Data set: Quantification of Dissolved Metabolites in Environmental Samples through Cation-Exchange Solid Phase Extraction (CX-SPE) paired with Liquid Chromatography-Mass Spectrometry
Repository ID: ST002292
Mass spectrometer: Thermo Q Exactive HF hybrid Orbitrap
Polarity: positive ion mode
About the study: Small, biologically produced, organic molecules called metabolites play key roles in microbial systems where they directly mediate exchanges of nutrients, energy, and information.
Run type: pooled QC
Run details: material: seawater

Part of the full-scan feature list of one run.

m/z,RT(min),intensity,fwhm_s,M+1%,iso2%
86.097,3.89,2.0e4,47,-,-
398.265,3.89,1.8e4,9,-,-
352.047,3.89,1.5e4,15,-,-
126.078,3.90,2.4e4,19,-,-
167.118,3.90,2.4e4,23,-,-
158.118,3.90,2.0e4,30,-,-
210.185,3.90,1.9e4,14,-,-
216.124,3.90,1.8e4,11,-,-
230.248,3.92,9.7e4,23,-,-
155.082,3.92,2.2e4,32,-,-
371.327,3.92,2.0e4,22,-,-
281.150,3.92,1.9e4,41,-,-
401.207,3.92,1.6e4,9,-,-
170.129,3.92,1.6e4,8,-,-
98.061,3.93,8.9e4,21,-,-
315.301,3.93,4.2e4,26,-,-
244.264,3.93,3.2e4,20,-,-
424.104,3.93,3.1e4,14,-,-
412.992,3.93,2.2e4,26,-,-
345.181,3.93,2.2e4,44,-,-
252.138,3.93,2.0e4,36,-,-
261.121,3.93,1.8e4,21,-,-
198.149,3.95,2.7e4,76,-,-
406.204,3.95,2.5e4,85,-,-
215.103,3.95,2.5e4,119,-,-
355.102,3.95,2.4e4,66,-,-
318.301,3.95,2.1e4,60,-,-
354.336,3.95,1.7e4,10,-,-
191.129,3.95,1.6e4,10,-,-
258.170,3.97,3.0e4,18,-,-
255.207,3.97,2.3e4,26,-,-
416.021,3.97,2.2e4,33,-,-
163.050,3.97,2.0e4,32,-,-
406.056,3.97,1.8e4,6,-,-
310.311,3.97,1.7e4,21,-,-
163.087,3.97,1.7e4,9,-,-
149.060,3.97,1.6e4,8,-,-
366.051,3.97,1.6e4,5,-,-
411.261,3.98,3.1e4,181,-,-
403.234,3.98,2.2e4,27,-,-
119.086,3.98,1.6e4,15,-,-
128.071,4.00,3.4e4,52,-,-
136.076,4.00,2.3e4,36,-,-
340.123,4.00,2.1e4,17,-,-
181.033,4.00,2.0e4,51,-,-
101.108,4.00,1.7e4,6,-,-
297.192,4.00,1.7e4,8,-,-
157.170,4.01,5.2e4,109,-,-
235.913,4.01,2.4e4,23,-,-
352.260,4.01,2.1e4,9,-,-
141.102,4.01,1.8e4,7,-,-
251.985,4.01,1.6e4,10,-,-
163.123,4.01,1.6e4,12,-,-
127.062,4.01,1.4e4,9,-,-
257.152,4.03,7.4e4,7,-,-
126.086,4.03,3.1e4,294,-,-
246.134,4.03,2.1e4,31,-,-
110.080,4.03,1.6e4,9,-,-
286.201,4.03,1.5e4,12,-,-
369.101,4.04,2.2e4,6,-,-
105.034,4.04,2.0e4,6,-,-
439.211,4.04,1.9e4,18,-,-
240.123,4.04,1.5e4,9,-,-
161.005,4.06,2.5e4,8,-,-
421.234,4.06,2.0e4,10,-,-
384.978,4.06,2.0e4,11,-,-
464.993,4.08,2.0e4,90,-,-
96.058,4.08,1.9e4,28,-,-
340.348,4.08,1.7e4,9,-,-
213.160,4.08,1.6e4,17,-,-
250.941,4.09,2.4e4,20,-,-
524.216,4.09,1.8e4,18,-,-
150.091,4.09,1.7e4,13,-,-
82.049,4.11,2.1e4,43,-,-
430.020,4.12,2.8e4,12,-,-
335.158,4.12,2.0e4,7,-,-
217.107,4.12,2.0e4,48,-,-
316.175,4.12,1.9e4,25,-,-
242.284,4.12,1.7e4,13,-,-
275.104,4.12,1.6e4,7,-,-
443.032,4.12,1.5e4,12,-,-
257.152,4.14,6.9e4,4,-,-
708.512,4.14,2.0e4,24,-,-
280.170,4.14,1.6e4,8,-,-
170.129,4.14,1.6e4,9,-,-
370.234,4.14,1.4e4,7,-,-
146.081,4.15,2.4e4,24,-,-
210.185,4.15,1.9e4,30,-,-
152.118,4.15,1.8e4,9,-,-
226.211,4.15,1.8e4,26,-,-
227.635,4.15,1.7e4,9,-,-
371.229,4.17,2.9e4,59,-,-
352.260,4.17,2.0e4,8,-,-
89.060,4.17,2.0e4,21,-,-
288.144,4.17,1.9e4,25,-,-
474.144,4.19,2.6e4,24,-,-
134.097,4.19,1.8e4,10,-,-
141.066,4.20,2.3e4,127,-,-
319.055,4.20,2.3e4,35,-,-
445.667,4.20,2.3e4,46,-,-
214.180,4.20,1.6e4,11,-,-
216.124,4.20,1.5e4,9,-,-
371.327,4.22,1.9e4,9,-,-
194.129,4.23,2.3e4,58,-,-
493.327,4.28,2.2e4,13,-,-
82.066,4.28,1.6e4,9,-,-
110.080,4.28,1.5e4,7,-,-
227.632,4.28,1.4e4,11,-,-
241.003,4.28,1.3e4,7,-,-
82.053,4.30,1.8e4,33,-,-
177.113,4.30,1.7e4,17,-,-
102.067,4.31,2.9e4,96,-,-
505.120,4.31,2.6e4,115,-,-
406.056,4.31,2.2e4,20,-,-
369.101,4.31,2.0e4,17,-,-
137.046,4.31,1.9e4,35,-,-
182.190,4.31,1.6e4,15,-,-
163.050,4.33,3.4e4,31,-,-
117.103,4.33,2.3e4,33,-,-
370.186,4.33,2.0e4,14,-,-
213.160,4.33,2.0e4,7,-,-
230.118,4.34,2.0e4,35,-,-
158.081,4.34,1.9e4,33,-,-
382.201,4.34,1.8e4,4,-,-
384.978,4.34,1.8e4,13,-,-
506.040,4.36,2.8e4,137,-,-
141.113,4.36,2.7e4,59,-,-
95.050,4.36,2.0e4,11,-,-
202.217,4.36,1.7e4,12,-,-
176.118,4.36,1.6e4,9,-,-
406.223,4.36,1.5e4,12,-,-
174.112,4.38,1.5e4,11,-,-
314.018,4.38,1.5e4,12,-,-
252.940,4.39,2.6e4,31,-,-
165.139,4.39,1.9e4,11,-,-
189.020,4.39,1.9e4,31,-,-
102.055,4.39,1.8e4,16,-,-
141.102,4.39,1.7e4,26,-,-
135.092,4.39,1.5e4,9,-,-
82.946,4.41,2.2e4,34,-,-
227.184,4.41,2.2e4,67,-,-
421.234,4.41,2.1e4,15,-,-
261.160,4.41,1.9e4,26,-,-
242.284,4.41,1.7e4,7,-,-
383.134,4.41,1.6e4,27,-,-
180.113,4.41,1.6e4,8,-,-
240.142,4.42,1.9e4,17,-,-
191.129,4.42,1.6e4,8,-,-
227.117,4.44,2.7e4,12,-,-
140.959,4.44,1.8e4,9,-,-
100.051,4.44,1.5e4,18,-,-
126.078,4.45,3.5e4,28,-,-
156.138,4.45,2.6e4,25,-,-
279.159,4.45,2.4e4,36,-,-
251.985,4.45,2.3e4,17,-,-
209.129,4.45,2.0e4,26,-,-
153.066,4.45,2.0e4,39,-,-
121.076,4.45,1.9e4,25,-,-
216.124,4.45,1.9e4,16,-,-
410.374,4.45,1.8e4,29,-,-
89.060,4.45,1.8e4,14,-,-
167.082,4.45,1.8e4,9,-,-
108.056,4.45,1.7e4,22,-,-
302.138,4.45,1.7e4,10,-,-
286.202,4.45,1.6e4,17,-,-
228.232,4.47,3.5e4,303,-,-
153.077,4.47,2.2e4,60,-,-
218.211,4.47,2.1e4,34,-,-
439.211,4.47,2.1e4,8,-,-
152.107,4.47,1.9e4,8,-,-
434.039,4.47,1.8e4,18,-,-
245.096,4.47,1.8e4,9,-,-
352.260,4.47,1.6e4,11,-,-
405.200,4.49,9.1e4,121,-,-
503.124,4.49,6.6e4,116,-,-
312.276,4.49,5.2e4,205,-,-
403.234,4.49,2.5e4,16,-,-
371.327,4.49,2.1e4,16,-,-
100.087,4.49,2.0e4,65,-,-
416.021,4.49,1.8e4,11,-,-
82.066,4.49,1.5e4,14,-,-
151.033,4.50,2.0e4,69,-,-
252.138,4.50,2.0e4,14,-,-
198.112,4.50,1.9e4,15,-,-
216.066,4.50,1.7e4,31,-,-
137.082,4.50,1.7e4,25,-,-
352.321,4.50,1.7e4,11,-,-
163.087,4.50,1.7e4,13,-,-
370.186,4.50,1.6e4,19,-,-
349.994,4.50,1.6e4,10,-,-
152.071,4.52,2.5e4,48,-,-
170.129,4.52,1.9e4,16,-,-
388.211,4.52,1.4e4,10,-,-
251.223,4.53,2.0e4,38,-,-
85.040,4.53,1.9e4,16,-,-
242.285,4.53,1.9e4,19,-,-
656.253,4.55,4.7e4,92,-,-
138.969,4.55,2.4e4,48,-,-
132.056,4.55,2.1e4,30,-,-
180.113,4.55,1.7e4,14,-,-
